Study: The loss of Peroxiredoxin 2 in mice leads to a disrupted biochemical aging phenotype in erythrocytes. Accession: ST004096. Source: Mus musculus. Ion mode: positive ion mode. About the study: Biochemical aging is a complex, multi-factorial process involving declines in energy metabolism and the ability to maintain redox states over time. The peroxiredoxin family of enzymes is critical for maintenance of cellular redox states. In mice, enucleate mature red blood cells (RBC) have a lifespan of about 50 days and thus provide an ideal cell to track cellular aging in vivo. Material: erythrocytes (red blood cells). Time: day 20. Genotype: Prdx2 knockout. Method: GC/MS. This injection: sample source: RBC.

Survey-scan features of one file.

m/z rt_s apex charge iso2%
341.1 595 1.0e5 - -
149.0 595 1.0e5 - -
191.1 595 9.3e4 - -
342.2 595 8.4e4 - -
146.3 595 7.7e4 - -
282.9 595 7.1e4 - -
400.9 595 6.8e4 - -
221.1 595 2.7e5 1 21
206.4 595 7.8e4 - -
206.0 596 7.7e4 - -
77.0 596 1.3e5 - -
74.7 597 6.7e4 - -
146.5 598 1.3e5 - -
72.3 598 8.4e4 - -
312.2 599 1.3e5 1 -
209.2 599 1.0e5 - -
194.1 599 8.6e4 - -
237.3 599 7.2e4 - -
389.2 602 1.0e5 1 -
459.4 602 7.5e4 - -
52.1 602 6.5e4 - -
315.2 602 2.7e5 1 14
210.2 602 2.5e5 - -
203.1 602 2.5e5 1 -
298.0 602 1.6e5 - -
191.2 602 1.6e5 - -
209.2 602 1.6e5 - -
144.8 602 1.4e5 - -
223.5 602 1.2e5 - -
86.2 602 1.1e5 - -
98.0 602 1.1e5 - -
341.1 602 1.1e5 1 12
330.1 602 9.4e4 1 -
285.0 602 8.5e4 - -
458.9 602 8.1e4 - -
205.4 602 7.8e4 - -
55.0 602 6.7e4 - -
168.3 602 6.4e4 - -
149.1 602 3.2e5 1 21
146.1 602 3.1e5 - -
89.1 602 2.6e5 - -
387.2 602 2.5e5 1 -
115.0 602 2.2e5 - -
91.1 602 2.0e5 - -
77.1 602 1.9e5 - -
328.1 602 1.8e5 1 -
214.3 602 1.8e5 - -
86.0 602 1.8e5 - -
212.2 602 1.7e5 - -
213.2 602 1.7e5 - -
99.2 602 1.6e5 - -
116.0 602 1.6e5 - -
163.1 602 1.5e5 - -
102.1 602 1.4e5 - -
70.1 602 1.4e5 - -
303.3 602 1.3e5 1 -
144.2 602 1.2e5 - -
133.9 602 1.2e5 - -
196.1 602 1.2e5 - -
174.2 602 1.2e5 - -
194.0 602 1.1e5 - -
119.0 602 1.1e5 - -
143.1 602 1.0e5 - -
128.0 602 9.8e4 - -
90.1 602 9.8e4 - -
238.1 602 9.7e4 - -
297.2 602 9.5e4 - -
176.0 602 9.4e4 - -
190.2 602 9.3e4 - -
195.1 602 9.0e4 - -
158.2 602 8.8e4 - -
222.2 602 8.7e4 - -
69.2 602 8.6e4 - -
153.0 602 8.6e4 - -
595.1 602 8.4e4 - -
208.9 602 8.4e4 - -
128.8 602 8.3e4 - -
314.2 602 8.2e4 - -
165.1 602 7.9e4 - -
63.1 602 7.7e4 - -
104.1 602 7.7e4 - -
60.9 602 7.4e4 - -
193.1 602 7.4e4 - -
138.0 602 7.2e4 - -
65.1 602 7.0e4 - -
93.1 602 6.8e4 - -
71.2 602 2.9e5 - -
117.0 602 2.7e5 - -
127.0 602 2.7e5 - -
58.1 602 2.4e5 - -
223.1 602 1.7e5 - -
160.2 602 1.4e5 - -
57.1 602 1.2e5 - -
159.4 602 1.2e5 - -
60.0 602 1.1e5 - -
129.3 602 1.0e5 - -
158.7 602 9.8e4 - -
169.1 602 8.1e4 - -
123.8 603 7.4e4 - -
280.2 604 1.0e5 - -
